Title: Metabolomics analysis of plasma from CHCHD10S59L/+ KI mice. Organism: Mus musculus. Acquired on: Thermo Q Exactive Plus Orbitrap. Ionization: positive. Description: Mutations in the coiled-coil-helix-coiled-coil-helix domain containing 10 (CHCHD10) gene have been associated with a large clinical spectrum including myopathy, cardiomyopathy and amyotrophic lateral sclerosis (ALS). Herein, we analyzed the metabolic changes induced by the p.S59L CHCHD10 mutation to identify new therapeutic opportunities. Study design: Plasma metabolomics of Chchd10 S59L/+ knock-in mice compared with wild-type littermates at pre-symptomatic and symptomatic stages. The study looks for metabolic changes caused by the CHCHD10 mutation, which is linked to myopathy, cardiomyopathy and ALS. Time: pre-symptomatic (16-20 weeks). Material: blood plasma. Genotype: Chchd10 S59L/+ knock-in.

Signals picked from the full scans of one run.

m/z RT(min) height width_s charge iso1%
112.076 15.01 4.9e5 2 - -
104.108 15.01 8.1e5 2 1 7
74.097 15.02 7.2e5 4 - -
191.139 15.03 1.2e6 5 1 11
362.232 15.03 3.4e5 3 2 35
70.066 15.04 4.0e5 4 - -
102.055 15.05 6.7e5 3 - -
260.173 15.05 9.6e5 5 1 12
84.960 15.05 3.4e5 13 - -
83.061 15.07 9.6e5 10 - -
72.082 15.09 5.2e5 4 - -
151.116 15.09 3.3e5 10 - -
60.045 15.10 6.6e5 16 - -
112.076 15.10 5.2e5 8 - -
74.097 15.12 7.2e5 2 - -
61.041 15.12 6.4e5 4 - -
226.084 15.13 5.7e5 6 - -
254.078 15.13 3.3e5 4 1 13
132.066 15.14 1.1e6 2 - -
61.041 15.15 6.3e5 2 - -
74.061 15.16 5.3e5 2 - -
132.066 15.16 1.1e6 2 - -
544.780 15.17 4.5e5 6 1 32
184.170 15.19 4.6e5 7 - -
74.061 15.20 5.3e5 3 - -
83.061 15.21 8.0e5 2 - -
132.066 15.21 7.6e5 5 - -
114.092 15.21 5.0e5 6 - -
103.124 15.21 3.8e5 14 1 8
72.082 15.22 8.4e5 9 1 6
61.041 15.22 7.0e5 3 - -
173.093 15.22 4.4e5 13 - -
74.097 15.22 7.2e5 8 - -
159.077 15.22 1.5e6 2 - -
104.108 15.23 8.7e5 5 1 5
61.041 15.25 6.4e5 2 - -
72.082 15.26 7.6e5 1 - -
83.061 15.26 1.1e6 148 - -
61.041 15.27 6.4e5 4 - -
70.066 15.27 4.0e5 33 - -
698.172 15.29 9.4e5 7 - -
132.066 15.29 5.7e5 3 - -
179.091 15.30 1.2e6 7 - -
114.092 15.30 5.4e5 21 - -
72.082 15.31 7.1e5 3 - -
582.160 15.31 6.5e5 5 1 35
199.069 15.31 6.1e5 6 - -
147.085 15.31 4.5e5 72 - -
522.090 15.31 4.5e5 17 1 23
689.177 15.31 4.0e5 6 - -
129.066 15.31 5.3e5 11 - -
347.245 15.32 5.8e5 4 - -
406.080 15.33 4.2e5 9 1 17
173.093 15.35 3.4e5 10 - -
112.076 15.36 5.0e5 6 - -
61.041 15.37 6.4e5 4 - -
276.005 15.39 7.9e5 18 - -
132.066 15.39 5.9e5 3 - -
195.123 15.39 3.7e5 411 - -
74.061 15.40 5.3e5 9 - -
61.041 15.40 6.3e5 2 - -
72.082 15.41 5.8e5 5 - -
132.066 15.43 5.7e5 2 - -
61.041 15.46 6.1e5 2 - -
531.266 15.49 3.6e5 7 - -
74.061 15.49 5.5e5 13 - -
132.066 15.50 7.3e5 5 - -
421.770 15.51 7.2e5 4 2 47
530.764 15.51 6.9e5 6 1 26
331.055 15.53 2.3e6 2 1 9
61.041 15.55 6.5e5 6 - -
104.108 15.57 8.3e5 5 - -
112.076 15.58 5.3e5 32 - -
114.092 15.58 4.7e5 2 - -
61.041 15.59 5.8e5 2 - -
225.124 15.60 4.8e5 5 1 12
302.726 15.61 3.7e5 4 - -
119.090 15.62 4.4e5 2 - -
132.066 15.62 7.5e5 7 - -
114.092 15.64 5.0e5 2 - -
70.066 15.64 4.0e5 24 - -
119.090 15.64 4.5e5 16 - -
114.092 15.65 4.8e5 2 - -
333.230 15.68 8.9e5 5 2 36
396.264 15.68 4.8e5 5 2 50
104.108 15.69 7.7e5 4 - -
132.066 15.70 6.6e5 2 - -
114.092 15.70 4.9e5 9 - -
74.061 15.70 5.3e5 12 - -
61.041 15.71 6.3e5 4 - -
72.082 15.71 9.2e5 21 - -
132.066 15.71 6.7e5 1 - -
256.095 15.71 4.4e5 10 - -
302.726 15.71 3.8e5 5 2 42
132.066 15.73 6.8e5 3 - -
148.116 15.73 5.0e5 13 - -
104.108 15.77 8.0e5 3 1 6
132.066 15.81 7.2e5 5 - -
326.222 15.82 7.5e5 4 2 37
407.754 15.83 1.0e6 5 2 46
236.096 15.84 5.9e5 46 - -
348.217 15.84 3.4e5 3 2 36
104.108 15.87 9.0e5 4 - -
421.770 15.87 4.2e5 5 1 19
132.066 15.88 6.8e5 2 - -
74.061 15.90 5.1e5 6 - -
74.097 15.93 8.1e5 69 - -
132.066 15.93 6.8e5 4 - -
61.041 15.97 6.4e5 12 - -
86.061 15.97 6.1e5 5 - -
74.061 15.98 4.5e5 2 - -
61.041 15.99 6.1e5 3 - -
112.076 15.99 5.1e5 5 - -
114.092 15.99 4.9e5 12 - -
302.726 16.01 3.6e5 5 2 45
132.066 16.01 6.6e5 2 - -
72.082 16.01 4.8e5 8 - -
74.061 16.03 5.2e5 2 - -
132.066 16.04 7.1e5 1 - -
316.084 16.05 7.4e5 45 - -
61.041 16.05 6.3e5 8 - -
188.176 16.06 1.0e6 5 1 11
104.071 16.06 3.3e5 112 - -
132.066 16.07 6.6e5 5 - -
104.108 16.09 6.4e5 3 1 8
114.092 16.09 4.8e5 6 1 11
70.066 16.12 3.6e5 8 - -
112.076 16.12 5.1e5 7 - -
72.082 16.14 3.9e5 1 - -
102.056 16.14 6.1e5 2 - -
263.088 16.14 4.2e5 124 - -
74.061 16.15 6.0e5 3 - -
132.066 16.15 6.9e5 5 - -
74.061 16.16 4.9e5 2 - -
102.056 16.17 6.0e5 2 - -
72.082 16.18 3.9e5 2 - -
104.108 16.19 1.2e6 1 - -
494.813 16.19 5.7e5 2 - -
291.013 16.19 3.4e5 1 - -
102.056 16.20 6.5e5 9 - -
112.076 16.20 5.1e5 7 - -
114.092 16.21 4.8e5 7 - -
407.754 16.22 8.7e5 4 2 43
61.041 16.22 6.1e5 13 - -
74.061 16.22 4.8e5 3 - -
72.082 16.24 4.1e5 10 - -
132.066 16.29 5.8e5 10 - -
86.061 16.30 5.9e5 65 - -
383.736 16.31 3.7e5 4 2 46
100.076 16.31 3.7e5 51 - -
114.092 16.32 4.7e5 4 - -
112.076 16.33 5.1e5 8 - -
102.056 16.33 5.1e5 2 - -
114.092 16.36 5.4e5 3 - -
60.045 16.38 6.0e5 95 - -
74.061 16.38 5.1e5 11 - -
119.090 16.38 4.6e5 25 - -
72.082 16.39 3.7e5 8 - -
184.074 16.40 4.1e5 5 - -
336.088 16.41 1.8e6 5 1 10
280.093 16.41 3.7e5 4 - -
259.109 16.41 3.3e5 5 - -
114.092 16.41 5.3e5 7 - -
136.112 16.42 3.3e5 98 1 16
112.076 16.42 5.3e5 2 - -
74.061 16.44 4.7e5 2 - -
112.076 16.45 5.0e5 3 - -
132.066 16.48 5.7e5 5 - -
154.134 16.49 1.2e6 5 1 9
102.056 16.49 5.0e5 2 - -
303.885 16.51 1.1e6 2 - -
74.061 16.52 5.1e5 7 - -
102.092 16.52 3.3e5 17 - -
70.066 16.52 3.8e5 37 - -
72.082 16.52 3.6e5 4 - -
161.129 16.52 3.3e5 6 - -
104.108 16.56 2.3e6 1 1 5
303.885 16.56 9.1e5 2 - -
61.041 16.56 7.1e5 73 - -
223.989 16.56 5.4e5 1 - -
186.957 16.56 5.2e5 1 - -
128.951 16.56 3.6e5 1 - -
158.962 16.56 3.5e5 1 - -
112.076 16.57 5.4e5 7 - -
102.056 16.57 4.5e5 1 - -
132.066 16.57 6.2e5 4 - -
102.056 16.59 4.6e5 2 1 6
72.082 16.61 3.4e5 3 - -
132.066 16.62 6.3e5 3 - -
102.056 16.63 4.5e5 3 - -
114.092 16.64 5.1e5 20 1 10
112.076 16.66 5.3e5 6 - -
72.082 16.66 3.3e5 3 - -
104.108 16.67 6.0e5 3 1 6
102.056 16.69 4.1e5 2 - -
344.669 16.70 6.7e5 6 - -
72.082 16.71 3.5e5 4 - -
74.061 16.73 4.8e5 5 1 6
112.076 16.74 4.9e5 2 - -
132.066 16.75 5.9e5 5 - -
112.076 16.77 5.1e5 9 - -
74.061 16.78 4.5e5 4 - -
72.082 16.78 3.7e5 3 - -
72.082 16.81 3.5e5 1 - -
70.066 16.81 3.4e5 3 - -
74.061 16.82 4.6e5 1 - -
132.066 16.83 5.9e5 6 - -
102.056 16.83 4.5e5 2 - -
102.092 16.83 3.3e5 7 - -
72.082 16.84 3.4e5 2 - -
365.175 16.85 3.4e5 5 1 21
72.082 16.88 3.3e5 3 - -
114.092 16.89 4.6e5 5 - -
74.061 16.89 4.9e5 9 - -
104.108 16.91 7.3e5 3 1 7
382.248 16.93 8.9e5 4 2 39
132.066 16.93 5.6e5 5 - -
72.082 16.94 3.3e5 2 - -
102.056 16.95 4.8e5 2 - -
132.066 16.97 5.6e5 2 - -
102.056 16.98 4.5e5 2 - -
119.090 16.98 4.3e5 10 - -
114.092 16.99 4.7e5 5 - -
72.082 17.01 3.4e5 5 - -
104.108 17.02 6.6e5 1 - -
74.061 17.05 5.2e5 8 1 5
72.082 17.05 3.4e5 2 - -
112.076 17.08 5.6e5 26 - -
70.066 17.10 3.9e5 18 - -
72.082 17.10 3.4e5 3 - -
132.066 17.10 5.3e5 4 - -
102.056 17.11 4.2e5 5 - -
74.061 17.13 4.6e5 2 - -
72.082 17.13 3.6e5 2 - -
74.061 17.16 4.9e5 7 - -
102.056 17.19 4.3e5 3 - -
72.082 17.22 3.4e5 5 - -
132.066 17.22 5.1e5 4 - -
102.056 17.22 3.7e5 1 - -
132.066 17.25 5.5e5 1 - -
132.066 17.26 5.3e5 2 - -
375.241 17.28 5.1e5 5 2 46
86.061 17.29 7.6e5 36 - -
132.066 17.29 7.3e5 1 - -
74.061 17.29 6.3e5 25 - -
102.056 17.29 6.0e5 6 - -
114.092 17.29 5.4e5 18 - -
205.083 17.29 4.6e5 67 - -
72.082 17.29 4.2e5 5 - -
120.102 17.29 4.2e5 23 - -
70.066 17.29 3.9e5 69 - -
72.082 17.31 3.3e5 3 - -
132.066 17.32 5.0e5 4 - -
368.233 17.34 1.1e6 5 2 44
102.056 17.38 4.2e5 3 - -
112.076 17.38 5.1e5 6 - -
132.066 17.38 5.1e5 12 - -
102.056 17.39 4.0e5 6 - -
72.082 17.39 3.4e5 3 - -
303.885 17.44 6.7e5 1 - -
128.951 17.44 3.4e5 1 - -
112.076 17.45 5.1e5 1 - -
104.108 17.46 1.5e6 1 - -
303.885 17.46 7.4e5 1 - -
223.989 17.46 4.8e5 1 - -
186.957 17.46 4.7e5 1 - -
158.962 17.46 3.9e5 1 - -
184.986 17.46 3.6e5 1 - -
72.082 17.48 3.8e5 8 - -
303.885 17.53 1.6e6 3 1 7
223.989 17.53 6.3e5 3 - -
186.957 17.53 5.5e5 3 - -
128.951 17.53 5.4e5 3 - -
494.813 17.53 5.3e5 2 1 18
158.962 17.53 4.8e5 3 - -
169.978 17.53 4.6e5 3 - -
471.798 17.53 4.3e5 2 - -
470.813 17.53 4.3e5 2 1 13
291.013 17.53 4.2e5 3 - -
199.988 17.53 3.7e5 3 - -
69.046 17.53 3.3e5 37 - -
184.986 17.53 9.3e5 3 1 5
139.988 17.53 9.1e5 3 1 5
129.066 17.53 3.5e5 4 - -
116.973 17.53 3.3e5 3 - -
361.225 17.56 1.3e6 3 2 42
120.102 17.56 3.8e5 7 - -
141.984 17.56 3.7e5 3 - -
147.085 17.58 3.3e5 102 - -
416.249 17.59 3.5e5 6 - -
72.082 17.59 3.7e5 3 - -
132.066 17.60 5.5e5 3 - -
102.056 17.62 4.0e5 9 - -
112.076 17.63 5.8e5 15 - -
132.066 17.63 5.8e5 1 - -
132.066 17.66 6.2e5 2 1 7
61.041 17.67 5.0e5 3 - -
417.257 17.67 3.9e5 5 2 46
102.056 17.67 4.7e5 5 - -
72.082 17.67 4.2e5 2 - -
100.076 17.67 4.2e5 37 - -
120.102 17.67 3.8e5 8 - -
132.066 17.68 6.5e5 2 - -
241.130 17.69 8.5e5 2 1 11
396.233 17.71 3.6e5 4 2 65
403.242 17.72 5.9e5 4 2 46
61.041 17.72 4.9e5 5 - -
120.102 17.73 4.1e5 5 - -
86.097 17.73 5.1e5 2 - -
184.986 17.73 4.5e5 1 - -
315.635 17.74 2.0e6 4 2 34
72.082 17.74 4.1e5 5 - -
246.182 17.75 6.0e5 3 1 16
112.076 17.75 5.1e5 3 - -
308.627 17.77 1.1e6 3 2 31
132.066 17.77 6.4e5 5 - -
112.076 17.79 5.2e5 2 - -
228.099 17.79 1.2e6 2 1 11
102.056 17.79 4.7e5 4 - -
83.061 17.82 5.0e5 12 - -
120.102 17.83 4.9e5 11 - -
242.643 17.83 4.5e5 3 2 26
72.082 17.83 4.2e5 24 - -
112.076 17.83 5.6e5 5 - -
74.061 17.83 3.8e5 6 - -
132.066 17.83 6.8e5 3 - -
132.066 17.85 7.2e5 1 - -
355.012 17.85 3.9e5 24 1 15
439.680 17.85 5.4e5 4 2 44
167.013 17.86 9.7e5 10 - -
331.046 17.86 5.0e5 10 - -
125.987 17.87 8.6e5 13 - -
61.041 17.88 6.4e5 8 - -
84.960 17.88 5.5e5 13 - -
102.056 17.89 6.1e5 5 - -
179.129 17.90 3.6e5 2 2 18
187.072 17.91 3.4e5 16 - -
132.066 17.92 9.0e5 4 - -
74.061 17.92 4.6e5 3 - -
160.061 17.93 2.1e6 21 - -
191.103 17.93 1.3e6 21 - -
119.090 17.93 8.3e5 39 - -
295.103 17.93 7.7e5 25 1 12
86.061 17.94 6.9e5 17 - -
74.061 17.94 4.1e5 2 - -
61.041 17.94 8.0e5 4 - -
184.986 17.94 3.4e5 3 - -
60.045 17.95 5.5e5 21 - -
102.056 17.95 7.7e5 3 - -
104.108 17.97 1.0e6 2 - -
61.041 17.97 7.9e5 1 - -
112.076 17.97 6.9e5 7 - -
102.056 17.97 6.7e5 2 - -
74.061 17.98 4.4e5 2 - -
177.087 18.00 2.3e6 26 - -
205.083 18.00 9.4e5 30 - -
189.087 18.00 9.2e5 17 - -
271.141 18.00 9.4e5 3 - -
102.056 18.01 6.8e5 1 - -
104.108 18.02 2.0e6 1 - -
184.986 18.02 5.8e5 1 - -
158.962 18.02 3.5e5 4 - -
88.040 18.02 3.2e5 3 - -
112.076 18.03 6.7e5 4 - -
102.056 18.03 6.5e5 1 - -
217.082 18.04 5.0e5 22 - -
224.129 18.08 1.8e6 26 1 14
102.056 18.08 6.9e5 4 - -
132.066 18.08 9.9e5 4 - -
285.157 18.08 5.7e5 3 - -
112.076 18.09 7.0e5 6 - -
102.056 18.11 6.6e5 3 - -
282.280 18.12 3.6e5 3 - -
114.092 18.12 5.6e5 35 - -
74.061 18.13 5.2e5 4 - -
113.964 18.14 3.8e5 1 - -
132.066 18.14 8.2e5 1 - -
74.061 18.15 5.1e5 3 - -
132.066 18.16 6.6e5 2 - -
104.071 18.16 3.7e5 41 - -
102.056 18.17 5.0e5 2 - -
184.986 18.18 4.8e5 8 - -
73.077 18.18 3.5e5 2 - -
102.092 18.19 4.4e5 90 - -
132.066 18.20 6.1e5 2 - -
114.056 18.21 4.6e5 27 1 8
114.092 18.22 5.4e5 4 - -
60.045 18.23 5.1e5 19 - -
74.061 18.23 5.1e5 6 - -
130.967 18.24 3.3e5 10 - -
151.626 18.25 1.1e6 4 2 18
132.066 18.25 5.9e5 8 - -
347.019 18.25 1.1e6 17 - -
113.964 18.26 1.3e6 7 - -
114.092 18.30 5.7e5 3 - -
104.108 18.34 7.9e5 2 - -
72.938 18.34 6.5e5 2 - -
139.964 18.34 4.4e5 3 - -
140.962 18.34 3.9e5 1 - -
200.973 18.34 3.3e5 2 - -
